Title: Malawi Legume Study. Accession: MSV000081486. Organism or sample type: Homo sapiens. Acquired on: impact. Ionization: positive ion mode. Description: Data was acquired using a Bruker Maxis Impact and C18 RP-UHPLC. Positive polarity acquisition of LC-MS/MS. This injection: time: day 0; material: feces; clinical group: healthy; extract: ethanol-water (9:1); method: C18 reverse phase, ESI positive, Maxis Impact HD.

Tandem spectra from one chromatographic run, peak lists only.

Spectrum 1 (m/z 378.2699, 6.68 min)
97.099:284 131.118:284 209.045:376 214.855:266 216.997:293 273.146:275 295.193:293 334.763:284 375.688:275 378.274:999

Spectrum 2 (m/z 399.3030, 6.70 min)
85.027:57 106.073:40 133.101:38 247.937:42 353.972:44 367.001:52 377.004:60 378.008:79 391.970:40 399.308:999

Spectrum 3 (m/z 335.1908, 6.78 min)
149.010:364 174.988:635 206.033:472 227.058:351 235.043:459 255.068:419 279.088:472 311.984:419 333.149:999 335.187:338

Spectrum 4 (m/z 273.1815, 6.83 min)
85.102:66 158.069:51 212.210:42 219.020:61 229.219:44 230.003:46 230.215:148 248.226:42 254.244:44 273.181:999

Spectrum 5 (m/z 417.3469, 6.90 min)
80.940:58 121.086:58 184.077:103 331.211:83 359.812:78 393.244:60 395.013:58 399.794:83 400.944:60 417.350:999

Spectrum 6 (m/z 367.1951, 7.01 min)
145.099:73 147.113:80 162.036:75 187.056:80 197.056:80 232.143:70 343.198:70 347.132:80 365.133:179 367.197:999

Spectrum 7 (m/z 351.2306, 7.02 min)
92.989:263 93.073:263 175.146:294 194.129:302 212.132:317 281.098:263 293.092:279 331.215:999 332.223:457 351.234:735

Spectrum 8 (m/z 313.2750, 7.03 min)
95.084:83 105.033:163 113.131:92 123.119:89 149.031:152 149.057:295 257.005:109 257.248:89 311.187:120 313.277:999

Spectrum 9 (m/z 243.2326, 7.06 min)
80.944:183 86.096:228 89.056:228 99.116:176 113.135:183 180.130:215 202.851:183 206.010:196 207.138:183 243.235:999

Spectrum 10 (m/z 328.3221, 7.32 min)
177.171:62 186.216:64 203.104:58 262.895:68 265.268:62 285.120:70 306.999:62 311.276:64 322.946:64 328.325:999

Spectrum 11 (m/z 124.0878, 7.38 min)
115.963:54 124.087:999

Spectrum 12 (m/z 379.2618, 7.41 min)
85.099:491 118.086:559 175.956:609 181.968:457 204.133:440 261.234:863 331.212:491 336.790:525 343.304:508 345.243:999

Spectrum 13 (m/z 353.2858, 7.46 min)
85.101:53 93.038:53 117.069:50 131.089:87 267.149:52 285.017:67 331.306:193 351.231:210 351.289:999 353.282:574

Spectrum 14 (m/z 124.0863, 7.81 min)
84.035:30 124.086:999

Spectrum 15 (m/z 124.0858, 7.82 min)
83.057:29 84.043:44 108.057:48 116.970:39 124.087:999

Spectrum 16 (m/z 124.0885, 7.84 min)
122.966:53 123.094:155 124.087:999

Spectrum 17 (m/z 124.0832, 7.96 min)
79.054:35 82.062:37 84.044:21 97.077:37 124.087:999

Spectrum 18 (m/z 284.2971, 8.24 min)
95.082:94 166.101:102 208.013:80 228.899:111 243.823:91 247.251:89 251.918:147 265.255:77 279.905:100 284.298:999

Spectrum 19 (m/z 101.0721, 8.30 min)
99.008:57 101.071:999

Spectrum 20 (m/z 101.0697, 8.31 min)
98.010:118 101.071:999

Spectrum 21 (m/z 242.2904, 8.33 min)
113.135:468 156.982:425 162.903:383 185.892:446 187.101:362 194.151:659 205.204:999 210.876:425 233.905:425

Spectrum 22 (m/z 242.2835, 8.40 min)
85.101:323 107.967:79 113.134:73 208.080:104 213.828:79 227.119:97 230.880:55 242.287:999

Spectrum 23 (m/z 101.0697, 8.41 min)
83.089:93 94.048:48 101.072:999

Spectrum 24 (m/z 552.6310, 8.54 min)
80.948:36 211.980:32 292.895:36 296.341:28 298.347:71 299.354:51 424.250:28 550.629:999 551.014:36 552.638:121

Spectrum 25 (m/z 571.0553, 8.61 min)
169.033:88 184.893:82 216.101:82 302.947:91 338.225:85 432.964:82 446.724:133 568.375:99 569.315:91 571.052:999

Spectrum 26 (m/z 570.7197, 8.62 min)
140.064:112 267.098:138 345.252:116 375.326:135 401.749:183 404.973:112 434.823:150 444.370:116 567.382:120 570.720:999

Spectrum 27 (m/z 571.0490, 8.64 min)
80.945:185 151.146:165 184.891:195 295.232:195 395.354:160 400.170:145 441.257:155 551.461:145 568.601:260 571.053:999

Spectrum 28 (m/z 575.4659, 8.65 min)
80.947:47 184.888:63 270.958:38 295.223:94 322.250:41 464.717:48 504.439:73 572.064:109 573.125:42 575.468:999

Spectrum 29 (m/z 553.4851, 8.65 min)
80.946:47 97.100:80 186.125:45 263.235:42 281.247:39 282.254:55 298.352:64 550.207:43 550.629:999 551.632:439

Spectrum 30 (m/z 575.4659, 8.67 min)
157.093:33 200.953:30 321.242:121 410.756:39 430.289:31 433.273:42 441.346:31 468.829:38 504.445:50 575.464:999
